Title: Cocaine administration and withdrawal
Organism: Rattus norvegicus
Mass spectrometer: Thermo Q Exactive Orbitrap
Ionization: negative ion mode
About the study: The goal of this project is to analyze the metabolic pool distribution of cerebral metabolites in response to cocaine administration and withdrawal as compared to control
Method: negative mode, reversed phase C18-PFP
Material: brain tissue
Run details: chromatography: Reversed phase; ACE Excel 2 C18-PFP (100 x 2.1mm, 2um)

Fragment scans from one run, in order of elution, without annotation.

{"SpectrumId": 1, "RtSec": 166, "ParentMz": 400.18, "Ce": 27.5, "peaks": [[146.01,2],[190.03,21],[191.95,100],[207.08,45],[356.04,5],[383.02,97]]}

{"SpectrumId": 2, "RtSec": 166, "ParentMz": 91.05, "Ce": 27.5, "peaks": [[58.91,4],[71.02,9],[88.94,4],[90.92,100]]}

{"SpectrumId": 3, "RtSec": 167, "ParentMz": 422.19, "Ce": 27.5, "peaks": [[334.13,4],[378.05,21],[379.17,7],[390.69,3],[404.19,4],[405.12,100],[406.18,16]]}

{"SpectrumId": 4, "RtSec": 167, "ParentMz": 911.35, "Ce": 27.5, "peaks": [[823.38,12],[824.55,6],[867.36,100],[868.48,36],[892.16,2],[901.38,2]]}

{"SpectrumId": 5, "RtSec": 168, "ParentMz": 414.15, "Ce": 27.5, "peaks": [[282.02,4],[337.33,7],[338.13,35],[339.18,4],[355.00,100],[356.13,6],[369.22,9],[370.25,4],[396.14,9],[397.13,12]]}

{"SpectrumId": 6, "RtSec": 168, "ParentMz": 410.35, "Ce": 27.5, "peaks": [[128.03,30],[187.12,4],[219.22,10],[263.13,34],[264.21,6],[281.10,100],[282.19,15],[348.19,4],[366.18,8],[367.13,3],[391.34,7],[392.20,93],[393.22,24],[401.46,2]]}

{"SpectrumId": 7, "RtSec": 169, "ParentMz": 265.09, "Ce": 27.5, "peaks": [[98.05,5],[116.04,7],[152.00,7],[160.03,26],[172.00,10],[172.96,13],[177.95,17],[179.02,16],[189.15,11],[190.98,16],[192.94,100],[193.96,39],[206.02,14],[220.04,5],[220.98,8],[222.97,69],[224.09,12],[230.92,15],[237.18,60],[238.08,7],[247.21,7],[250.06,22]]}

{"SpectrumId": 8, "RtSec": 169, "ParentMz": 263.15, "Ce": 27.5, "peaks": [[98.03,100],[99.14,4],[100.07,6],[114.98,4],[115.94,78],[116.85,4],[142.00,26],[158.91,3],[177.23,4],[178.11,7],[179.02,3],[188.05,9],[201.11,5],[216.09,4],[218.16,4],[218.99,8],[220.12,4],[232.16,3],[244.09,3],[245.17,5],[247.09,2]]}

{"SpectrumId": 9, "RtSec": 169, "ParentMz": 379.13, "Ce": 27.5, "peaks": [[217.09,100],[218.06,5],[334.01,7],[335.07,18],[336.10,4],[360.26,3],[360.96,6],[362.24,4],[363.11,3]]}

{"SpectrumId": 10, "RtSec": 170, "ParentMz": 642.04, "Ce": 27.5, "peaks": [[229.16,5],[273.22,8],[370.14,21],[371.34,7],[495.77,3],[496.42,4],[504.86,2],[513.19,2],[576.68,2],[611.60,3],[620.92,4],[624.63,11],[632.99,100],[633.99,7]]}

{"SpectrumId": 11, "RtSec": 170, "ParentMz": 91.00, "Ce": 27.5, "peaks": [[58.97,6],[70.89,8],[88.93,4],[90.94,100]]}

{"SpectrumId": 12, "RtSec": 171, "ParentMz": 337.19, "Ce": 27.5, "peaks": [[96.94,19],[257.16,100],[258.20,15],[294.10,8],[319.08,5]]}

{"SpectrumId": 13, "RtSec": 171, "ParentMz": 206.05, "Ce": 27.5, "peaks": [[161.39,24],[162.01,100]]}

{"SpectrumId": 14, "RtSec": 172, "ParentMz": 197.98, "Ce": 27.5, "peaks": [[181.09,100],[198.02,2]]}

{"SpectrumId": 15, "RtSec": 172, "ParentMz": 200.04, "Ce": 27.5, "peaks": [[182.08,21],[183.05,100]]}

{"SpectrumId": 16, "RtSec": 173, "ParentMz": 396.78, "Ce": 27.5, "peaks": [[181.07,2],[198.08,100]]}

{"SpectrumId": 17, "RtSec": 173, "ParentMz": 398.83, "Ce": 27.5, "peaks": [[197.98,100],[198.97,85],[200.05,13]]}

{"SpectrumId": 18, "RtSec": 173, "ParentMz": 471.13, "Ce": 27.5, "peaks": [[392.30,3],[398.16,6],[410.20,5],[436.17,7],[453.31,54],[454.15,100]]}

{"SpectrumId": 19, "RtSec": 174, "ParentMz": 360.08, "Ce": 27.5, "peaks": [[198.03,22],[240.14,2],[270.02,100],[300.08,4],[312.16,51],[342.11,4]]}

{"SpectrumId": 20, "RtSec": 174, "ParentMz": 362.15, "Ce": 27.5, "peaks": [[197.96,5],[199.02,7],[200.05,25],[242.19,2],[270.00,12],[271.05,48],[272.14,100],[301.10,2],[302.11,5],[312.15,4],[313.17,31],[314.08,52],[342.99,3],[344.03,5]]}

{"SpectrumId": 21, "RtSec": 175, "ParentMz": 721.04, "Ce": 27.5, "peaks": [[270.02,24],[294.05,2],[312.01,9],[359.99,100]]}

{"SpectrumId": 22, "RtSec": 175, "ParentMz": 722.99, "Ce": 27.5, "peaks": [[270.03,22],[271.01,6],[294.04,2],[312.06,9],[313.07,4],[360.06,100],[361.04,41]]}

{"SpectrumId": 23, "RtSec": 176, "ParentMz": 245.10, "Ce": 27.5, "peaks": [[201.13,100]]}

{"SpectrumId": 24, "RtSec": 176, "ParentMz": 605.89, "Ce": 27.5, "peaks": [[197.98,10],[269.99,18],[312.00,5],[360.01,100],[575.01,3]]}

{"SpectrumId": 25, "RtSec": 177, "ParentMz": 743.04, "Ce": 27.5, "peaks": [[270.03,7],[292.10,4],[312.05,3],[360.03,7],[380.16,2],[419.01,3],[491.08,7],[563.16,19],[581.09,42],[653.03,100],[654.06,2]]}

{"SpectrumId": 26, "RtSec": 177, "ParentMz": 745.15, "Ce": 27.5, "peaks": [[270.01,3],[360.06,3],[384.21,6],[420.94,2],[456.00,3],[486.10,3],[493.15,4],[546.18,2],[563.95,8],[565.22,19],[581.37,3],[582.20,18],[583.13,25],[653.16,7],[654.06,47],[655.14,100],[685.18,2]]}

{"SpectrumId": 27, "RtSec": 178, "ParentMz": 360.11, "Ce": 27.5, "peaks": [[197.99,22],[269.97,100],[282.05,2],[299.98,4],[312.02,37],[324.08,6],[342.03,7]]}

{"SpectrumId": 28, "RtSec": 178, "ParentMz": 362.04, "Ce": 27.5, "peaks": [[198.02,6],[199.09,6],[200.06,22],[270.13,16],[271.09,46],[272.00,100],[283.99,2],[301.06,3],[302.00,6],[312.30,3],[313.01,20],[313.96,42],[325.00,5],[326.13,9],[342.91,6],[344.01,8]]}

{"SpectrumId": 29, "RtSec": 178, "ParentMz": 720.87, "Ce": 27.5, "peaks": [[270.04,24],[312.08,9],[360.01,100],[370.26,4],[574.06,3],[698.55,2],[699.28,3],[702.06,2],[702.94,2],[710.78,11],[711.43,9]]}

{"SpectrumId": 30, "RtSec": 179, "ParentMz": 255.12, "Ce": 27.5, "peaks": [[211.09,3],[212.08,29],[213.03,4],[240.06,100],[241.15,14],[255.10,10]]}
